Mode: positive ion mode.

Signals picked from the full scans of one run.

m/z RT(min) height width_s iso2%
335.290 16.24 1.2e1 7 -
662.651 16.24 6.0e1 11 -
584.493 16.24 2.5e1 3 -
186.981 16.24 1.9e1 10 -
486.369 16.24 1.2e1 5 -
124.084 16.24 9.1e0 5 -
603.557 16.25 5.2e1 6 -
647.626 16.25 4.7e1 8 -
643.567 16.25 4.2e1 5 -
659.625 16.25 4.2e1 6 -
523.494 16.25 3.3e1 4 -
601.538 16.25 3.0e1 4 -
484.487 16.25 2.2e1 3 -
443.327 16.25 2.1e1 5 -
725.658 16.25 1.5e1 5 -
614.547 16.26 5.5e1 8 -
574.535 16.26 4.8e1 4 -
560.518 16.26 4.3e1 5 -
631.579 16.26 4.3e1 14 -
645.596 16.26 3.9e1 6 -
670.621 16.26 3.7e1 7 -
679.672 16.26 3.1e1 6 -
712.666 16.26 3.0e1 5 -
380.336 16.26 2.5e1 4 -
625.656 16.26 2.4e1 6 -
493.434 16.26 2.1e1 5 -
726.670 16.26 2.1e1 5 -
479.429 16.26 1.6e1 3 -
536.509 16.27 5.7e1 4 -
581.581 16.27 5.6e1 21 -
540.539 16.27 5.2e1 3 -
575.522 16.27 3.8e1 11 -
651.638 16.27 3.6e1 6 -
243.887 16.27 3.2e1 3 -
633.144 16.27 2.0e1 3 -
652.665 16.28 5.1e1 17 -
623.610 16.28 4.9e1 3 -
539.539 16.28 3.2e1 3 -
339.342 16.28 2.0e1 8 -
642.589 16.29 4.2e1 7 -
563.530 16.29 3.8e1 12 -
668.609 16.29 3.7e1 6 -
601.526 16.29 3.7e1 6 -
702.673 16.29 3.2e1 7 -
525.520 16.29 3.2e1 10 -
646.624 16.29 6.2e1 7 -
650.645 16.29 6.1e1 9 -
605.579 16.29 5.6e1 11 -
146.979 16.29 4.5e1 7 -
678.680 16.29 4.4e1 7 -
661.622 16.29 4.4e1 5 -
560.506 16.29 4.2e1 11 -
670.607 16.29 3.3e1 7 -
492.458 16.29 1.4e1 3 -
609.613 16.30 5.4e1 5 -
682.623 16.30 3.0e1 4 -
545.463 16.30 2.5e1 8 -
579.565 16.31 5.5e1 3 -
621.606 16.31 5.5e1 4 -
635.625 16.31 5.2e1 9 -
595.579 16.31 5.0e1 6 -
574.525 16.31 4.5e1 16 -
171.147 16.31 1.0e1 4 -
644.594 16.32 4.9e1 5 -
603.547 16.32 4.1e1 5 -
700.635 16.32 3.5e1 7 -
549.503 16.32 3.5e1 4 -
611.629 16.32 3.3e1 7 -
597.609 16.32 3.3e1 4 -
696.660 16.32 3.1e1 7 -
504.445 16.32 2.5e1 5 -
708.737 16.32 1.7e1 6 -
493.446 16.32 1.5e1 4 -
658.616 16.33 4.9e1 11 -
565.548 16.33 4.1e1 4 -
689.669 16.33 3.8e1 10 -
705.676 16.33 2.5e1 6 -
524.510 16.34 6.2e1 22 -
567.564 16.34 4.7e1 3 -
644.609 16.34 4.6e1 6 -
401.290 16.34 3.2e1 4 -
556.570 16.34 3.1e1 12 -
589.534 16.35 4.4e1 12 -
610.625 16.35 6.0e1 3 -
562.526 16.35 6.0e1 6 -
593.570 16.35 5.6e1 4 -
686.643 16.35 4.3e1 10 -
672.633 16.35 4.1e1 6 -
380.328 16.35 2.3e1 2 -
755.705 16.35 1.3e1 4 -
520.476 16.36 3.7e1 7 -
559.483 16.36 2.8e1 6 -
457.340 16.36 2.3e1 6 -
471.351 16.36 1.2e1 5 -
638.649 16.37 6.0e1 3 -
633.607 16.37 5.2e1 5 -
591.552 16.37 5.1e1 6 -
524.523 16.37 4.6e1 4 -
406.331 16.37 4.2e1 21 -
666.686 16.37 3.9e1 5 -
570.585 16.37 2.6e1 8 -
707.494 16.37 1.6e1 4 -
112.088 16.37 1.3e1 6 -
479.434 16.37 1.3e1 4 -
470.478 16.37 9.1e0 4 -
722.682 16.38 2.7e1 4 -
385.290 16.38 2.4e1 3 -
506.472 16.38 2.2e1 4 -
619.590 16.39 5.4e1 7 -
676.655 16.39 4.9e1 4 -
659.606 16.39 4.3e1 6 -
243.883 16.39 3.5e1 5 -
557.468 16.39 2.0e1 5 -
556.433 16.39 1.7e1 5 -
637.621 16.40 5.5e1 11 -
549.513 16.40 4.2e1 6 -
139.990 16.40 4.1e1 6 -
525.509 16.40 3.6e1 6 -
655.584 16.40 3.4e1 4 -
528.546 16.40 2.5e1 5 -
136.021 16.40 1.8e1 12 -
876.657 16.40 1.8e1 3 -
660.628 16.40 5.7e1 7 -
644.590 16.40 5.2e1 5 -
688.660 16.40 5.1e1 6 -
535.487 16.40 4.0e1 11 -
146.981 16.40 3.9e1 5 -
657.608 16.40 2.9e1 7 -
706.711 16.40 2.7e1 4 -
339.349 16.40 2.6e1 3 -
497.481 16.40 2.2e1 4 -
740.668 16.40 2.2e1 4 -
103.959 16.40 1.9e1 5 -
602.548 16.41 5.4e1 3 -
553.533 16.41 5.0e1 3 -
565.537 16.41 4.9e1 6 -
623.614 16.41 4.5e1 4 -
575.523 16.41 4.0e1 5 -
551.535 16.41 3.8e1 6 -
401.278 16.41 3.0e1 6 -
746.727 16.41 1.8e1 4 -
664.659 16.42 5.6e1 10 -
730.695 16.42 3.4e1 4 -
663.464 16.42 3.3e1 4 -
714.667 16.42 2.5e1 4 -
407.338 16.42 2.5e1 4 -
837.574 16.42 2.5e1 5 -
217.104 16.42 2.1e1 4 -
341.270 16.42 2.0e1 5 -
642.588 16.43 5.2e1 5 -
510.494 16.43 3.8e1 5 -
683.621 16.43 2.6e1 8 -
371.281 16.43 2.0e1 3 -
632.603 16.44 6.3e1 3 -
539.521 16.44 3.9e1 11 -
570.593 16.44 3.4e1 7 -
615.550 16.44 3.4e1 8 -
702.680 16.44 3.2e1 5 -
698.634 16.44 3.0e1 7 -
547.492 16.44 2.9e1 5 -
750.517 16.44 2.3e1 5 -
699.642 16.44 2.2e1 5 -
537.516 16.45 4.1e1 3 -
651.658 16.45 3.7e1 5 -
560.515 16.45 3.7e1 5 -
579.557 16.46 6.1e1 8 -
550.528 16.46 6.0e1 8 -
540.540 16.46 4.7e1 6 -
553.554 16.46 3.9e1 4 -
695.635 16.46 2.6e1 4 -
584.611 16.46 2.0e1 4 -
536.512 16.46 5.0e1 4 -
649.644 16.46 4.8e1 5 -
487.382 16.46 2.1e1 5 -
611.173 16.46 1.9e1 4 -
723.686 16.46 1.8e1 3 -
708.504 16.46 1.8e1 6 -
170.098 16.46 1.7e1 7 -
129.988 16.46 1.4e1 13 -
186.980 16.46 1.3e1 5 -
645.588 16.47 4.9e1 4 -
548.510 16.47 4.2e1 4 -
182.961 16.47 1.5e1 5 -
605.567 16.48 6.3e1 13 -
602.554 16.48 5.4e1 10 -
625.640 16.48 3.2e1 4 -
570.485 16.48 3.1e1 11 -
680.686 16.48 2.7e1 4 -
399.299 16.48 2.4e1 6 -
100.507 16.48 2.2e1 10 -
508.470 16.49 3.6e1 2 -
675.630 16.49 3.5e1 4 -
716.682 16.49 3.1e1 4 -
452.394 16.49 2.6e1 4 -
542.437 16.49 2.0e1 4 -
756.701 16.49 1.6e1 4 -
672.643 16.50 4.0e1 6 -
600.530 16.50 3.6e1 3 -
572.507 16.50 3.5e1 6 -
670.611 16.50 3.3e1 9 -
724.661 16.50 2.3e1 4 -
669.622 16.50 2.0e1 5 -
489.336 16.50 1.8e1 5 -
588.548 16.51 4.7e1 7 -
560.505 16.51 4.6e1 11 -
103.957 16.51 4.1e1 38 -
587.520 16.51 3.0e1 3 -
570.473 16.51 3.0e1 4 -
509.475 16.51 2.3e1 3 -
217.109 16.51 1.9e1 7 -
610.612 16.51 5.8e1 5 -
630.585 16.51 5.7e1 11 -
672.624 16.51 4.8e1 4 -
601.542 16.51 4.0e1 4 -
702.687 16.51 3.2e1 3 -
512.509 16.51 2.9e1 5 -
583.598 16.51 2.9e1 5 -
616.562 16.52 5.8e1 6 -
563.521 16.52 4.2e1 10 -
586.533 16.52 3.4e1 7 -
413.279 16.52 2.8e1 5 -
525.516 16.52 2.4e1 4 -
585.626 16.52 9.5e0 4 -
665.668 16.53 4.6e1 4 -
102.129 16.53 2.4e1 8 -
624.194 16.53 2.4e1 7 -
407.330 16.53 1.3e1 4 -
732.702 16.54 3.5e1 7 -
611.182 16.54 3.4e1 4 -
102.126 16.54 2.5e1 4 -
447.342 16.54 2.0e1 5 -
336.298 16.54 1.8e1 6 -
739.668 16.54 1.6e1 3 -
335.286 16.54 1.6e1 7 -
470.459 16.54 1.4e1 4 -
502.416 16.54 1.1e1 4 -
538.533 16.55 5.9e1 7 -
631.577 16.55 5.0e1 4 -
588.539 16.55 4.4e1 3 -
612.179 16.55 3.6e1 7 -
533.473 16.55 2.9e1 3 -
518.457 16.55 1.9e1 4 -
482.386 16.55 1.7e1 4 -
610.179 16.56 5.2e1 9 -
637.636 16.56 4.0e1 6 -
523.502 16.56 3.4e1 6 -
571.478 16.56 2.4e1 5 -
519.451 16.56 2.4e1 6 -
550.537 16.57 6.0e1 4 -
674.642 16.57 5.7e1 8 -
554.559 16.57 5.4e1 14 -
614.542 16.57 5.1e1 21 -
579.559 16.57 4.9e1 5 -
581.565 16.57 4.8e1 5 -
645.597 16.57 4.8e1 10 -
537.517 16.57 2.9e1 5 -
701.653 16.57 2.6e1 7 -
339.333 16.57 1.4e1 3 -
581.572 16.57 5.3e1 11 -
661.644 16.57 4.1e1 4 -
611.175 16.57 3.2e1 5 -
357.261 16.57 2.9e1 4 -
559.485 16.57 2.7e1 6 -
751.531 16.57 1.9e1 7 -
664.652 16.58 5.7e1 9 -
522.489 16.58 4.8e1 6 -
146.981 16.58 4.4e1 16 -
589.542 16.58 4.0e1 7 -
542.555 16.58 3.3e1 3 -
466.418 16.58 1.8e1 5 -
688.642 16.59 4.2e1 7 -
573.491 16.59 3.9e1 6 -
698.648 16.59 3.6e1 5 -
512.518 16.59 3.5e1 5 -
672.633 16.59 3.4e1 5 -
575.516 16.59 3.4e1 3 -
587.520 16.60 3.7e1 5 -
673.627 16.60 3.6e1 7 -
627.556 16.60 3.5e1 8 -
339.348 16.60 1.9e1 11 -
139.986 16.60 1.6e1 5 -
593.574 16.61 5.7e1 8 -
538.519 16.61 5.6e1 4 -
536.508 16.61 5.0e1 13 -
675.654 16.61 3.3e1 6 -
217.104 16.61 2.9e1 15 -
521.475 16.61 2.7e1 13 -
511.492 16.61 2.3e1 6 -
105.951 16.61 1.4e1 6 -
136.018 16.61 1.3e1 7 -
562.525 16.62 5.0e1 4 -
690.664 16.62 4.9e1 4 -
649.618 16.62 4.5e1 5 -
534.499 16.62 3.7e1 10 -
485.379 16.62 3.1e1 4 -
468.400 16.62 3.0e1 7 -
655.593 16.62 2.9e1 3 -
750.539 16.62 2.1e1 3 -
331.207 16.62 1.7e1 4 -
143.960 16.62 1.6e1 3 -
764.527 16.62 1.4e1 4 -
769.693 16.62 1.1e1 3 -
565.550 16.62 4.8e1 2 -
615.558 16.62 4.3e1 6 -
574.529 16.62 4.1e1 5 -
718.687 16.62 3.5e1 9 -
443.324 16.62 3.0e1 14 -
619.585 16.63 6.1e1 10 -
635.626 16.63 4.7e1 4 -
508.467 16.63 4.1e1 5 -
546.492 16.63 3.5e1 9 -
700.660 16.63 3.4e1 5 -
561.515 16.63 3.2e1 4 -
520.471 16.63 2.9e1 4 -
440.356 16.63 1.3e1 3 -
552.544 16.64 5.9e1 6 -
621.610 16.64 4.9e1 5 -
647.613 16.64 4.8e1 8 -
684.630 16.64 4.0e1 6 -
397.329 16.64 2.3e1 4 -
489.410 16.64 1.7e1 4 -
355.281 16.64 1.7e1 10 -
537.501 16.65 4.2e1 4 -
539.521 16.65 3.0e1 6 -
438.367 16.65 2.1e1 3 -
663.466 16.66 2.2e1 5 -
672.622 16.67 4.5e1 4 -
690.678 16.67 4.1e1 5 -
537.510 16.67 3.6e1 10 -
143.956 16.67 1.2e1 8 -
567.555 16.68 4.2e1 3 -
505.441 16.68 1.6e1 4 -
182.190 16.68 5.3e1 3 -
485.381 16.68 1.8e1 4 -
184.988 16.68 1.1e1 6 -
647.624 16.69 5.0e1 12 -
532.471 16.69 3.3e1 8 -
507.453 16.69 2.0e1 4 -
105.954 16.69 1.7e1 6 -
750.767 16.69 9.1e0 4 -
522.489 16.70 4.0e1 8 -
560.510 16.70 3.8e1 7 -
112.017 16.70 1.4e1 7 -
623.617 16.71 5.1e1 7 -
540.544 16.71 5.0e1 10 -
591.559 16.71 4.6e1 8 -
651.640 16.71 4.5e1 5 -
401.286 16.71 4.3e1 9 -
715.672 16.71 2.2e1 3 -
494.458 16.71 2.2e1 11 -
678.665 16.72 6.3e1 5 -
615.545 16.72 3.8e1 5 -
549.505 16.72 2.9e1 4 -
416.363 16.72 2.7e1 4 -
652.569 16.72 2.6e1 6 -
568.572 16.73 6.4e1 11 -
638.649 16.73 5.4e1 12 -
663.649 16.73 4.7e1 9 -
561.507 16.73 3.8e1 5 -
586.524 16.73 3.4e1 6 -
545.469 16.73 3.0e1 10 -
136.024 16.73 1.7e1 12 -
424.361 16.73 1.7e1 5 -
336.303 16.73 1.3e1 4 -
550.528 16.73 5.3e1 3 -
581.573 16.73 5.2e1 12 -
577.539 16.73 4.1e1 5 -
716.702 16.73 3.2e1 10 -
570.586 16.73 2.7e1 3 -
711.641 16.73 2.6e1 4 -
452.402 16.73 2.1e1 6 -
605.576 16.74 5.4e1 7 -
357.258 16.74 4.8e1 9 -
589.529 16.74 4.4e1 4 -
661.627 16.74 4.3e1 11 -
601.527 16.74 4.3e1 4 -
642.584 16.74 4.0e1 7 -
669.591 16.74 3.1e1 4 -
611.627 16.74 2.9e1 9 -
511.500 16.74 2.8e1 8 -
738.710 16.74 2.6e1 5 -
487.375 16.74 2.5e1 6 -
630.590 16.75 5.3e1 3 -
645.609 16.75 4.3e1 5 -
571.481 16.75 2.6e1 5 -
750.507 16.75 2.6e1 3 -
626.657 16.75 2.5e1 5 -
313.232 16.75 2.3e1 4 -
279.162 16.75 2.2e1 3 -
541.541 16.75 2.0e1 6 -
129.987 16.75 1.4e1 5 -
513.418 16.75 1.1e1 3 -
692.664 16.76 5.1e1 4 -
548.511 16.76 5.0e1 12 -
631.580 16.76 4.4e1 8 -
445.317 16.76 2.5e1 7 -
498.493 16.76 2.1e1 4 -
561.498 16.77 5.0e1 3 -
652.669 16.77 4.3e1 8 -
676.659 16.78 5.8e1 19 -
